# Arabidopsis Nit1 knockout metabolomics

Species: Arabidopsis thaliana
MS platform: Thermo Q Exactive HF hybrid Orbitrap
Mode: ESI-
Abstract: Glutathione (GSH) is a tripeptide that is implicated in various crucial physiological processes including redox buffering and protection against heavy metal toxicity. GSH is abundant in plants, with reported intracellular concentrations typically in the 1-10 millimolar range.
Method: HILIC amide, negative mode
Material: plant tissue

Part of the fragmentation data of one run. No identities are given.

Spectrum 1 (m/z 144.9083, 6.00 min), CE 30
(80.9640 : 100); (144.9086 : 5)

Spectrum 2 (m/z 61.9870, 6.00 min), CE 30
(61.9870 : 100)

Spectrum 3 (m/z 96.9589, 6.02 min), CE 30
(79.9561 : 6); (96.9589 : 100)

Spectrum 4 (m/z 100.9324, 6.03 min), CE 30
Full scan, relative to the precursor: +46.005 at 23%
(79.0605 : 4); (100.9324 : 100)

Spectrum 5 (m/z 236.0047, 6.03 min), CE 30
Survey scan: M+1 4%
(61.9871 : 100); (142.9976 : 11)

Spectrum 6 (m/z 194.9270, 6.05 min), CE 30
(71.0125 : 7); (74.9896 : 3); (96.9589 : 100); (151.0397 : 3); (194.9259 : 2)

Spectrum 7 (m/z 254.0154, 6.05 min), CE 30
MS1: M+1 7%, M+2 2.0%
(61.9870 : 100); (212.8424 : 2)

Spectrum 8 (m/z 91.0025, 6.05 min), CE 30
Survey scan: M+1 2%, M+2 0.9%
(53.1045 : 90); (60.9530 : 100)

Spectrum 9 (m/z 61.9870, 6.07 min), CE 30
(61.9870 : 100)

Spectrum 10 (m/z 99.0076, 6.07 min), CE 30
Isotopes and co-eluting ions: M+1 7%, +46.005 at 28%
(71.0126 : 100); (95.1100 : 3); (99.0073 : 14)

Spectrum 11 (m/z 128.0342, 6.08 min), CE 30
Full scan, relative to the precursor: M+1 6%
(55.9424 : 1); (128.0343 : 100)

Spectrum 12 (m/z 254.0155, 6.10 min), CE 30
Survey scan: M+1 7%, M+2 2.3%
(61.9871 : 100)

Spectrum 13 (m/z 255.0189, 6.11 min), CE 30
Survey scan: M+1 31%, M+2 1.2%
(61.9871 : 100); (62.9842 : 4)

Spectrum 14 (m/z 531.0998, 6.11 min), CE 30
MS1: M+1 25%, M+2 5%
(61.9871 : 6); (71.0126 : 11); (115.0025 : 4); (149.0235 : 4); (164.0471 : 15); (179.0700 : 3); (208.0375 : 2); (223.0611 : 100); (339.0733 : 2)

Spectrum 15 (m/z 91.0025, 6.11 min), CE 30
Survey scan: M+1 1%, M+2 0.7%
(54.9036 : 75); (66.0931 : 100); (70.9927 : 89); (72.9895 : 84)

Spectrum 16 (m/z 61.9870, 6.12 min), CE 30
(61.9871 : 100)

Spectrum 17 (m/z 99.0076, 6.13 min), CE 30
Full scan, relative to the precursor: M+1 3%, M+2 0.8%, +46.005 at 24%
(53.0021 : 3); (71.0126 : 100); (78.9644 : 3); (99.0077 : 11)

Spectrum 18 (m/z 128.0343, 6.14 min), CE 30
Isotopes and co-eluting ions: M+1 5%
(82.0288 : 1); (128.0343 : 100)

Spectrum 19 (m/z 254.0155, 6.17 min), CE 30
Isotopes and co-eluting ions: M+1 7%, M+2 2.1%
(61.9871 : 100); (212.8448 : 2)

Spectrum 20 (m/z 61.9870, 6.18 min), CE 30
(61.9871 : 100)

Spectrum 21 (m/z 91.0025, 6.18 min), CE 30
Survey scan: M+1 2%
(54.3666 : 100); (88.8186 : 99)

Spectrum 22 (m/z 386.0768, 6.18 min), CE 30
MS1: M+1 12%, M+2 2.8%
(194.0488 : 100)

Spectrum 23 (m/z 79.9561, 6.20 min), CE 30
(53.3913 : 2); (67.9940 : 1); (79.9561 : 100)

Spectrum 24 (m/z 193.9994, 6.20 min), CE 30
(79.9561 : 100); (80.9640 : 7); (106.9798 : 18); (193.9971 : 7)

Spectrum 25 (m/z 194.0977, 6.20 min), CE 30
(79.9561 : 100); (80.9640 : 7); (106.9797 : 17)

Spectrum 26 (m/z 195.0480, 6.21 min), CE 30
(79.9561 : 7); (80.9555 : 1); (80.9641 : 1); (106.9798 : 1); (195.0516 : 100)

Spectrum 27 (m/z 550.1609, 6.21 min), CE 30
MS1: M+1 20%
(194.0488 : 100)

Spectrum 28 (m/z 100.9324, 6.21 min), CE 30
(51.0198 : 2); (100.9325 : 100)

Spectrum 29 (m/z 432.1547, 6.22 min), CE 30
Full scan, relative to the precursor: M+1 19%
(194.0488 : 100)

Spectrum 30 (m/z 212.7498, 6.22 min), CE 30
(63.9614 : 23); (64.9691 : 100); (107.0440 : 19); (149.1161 : 98); (178.9657 : 24)
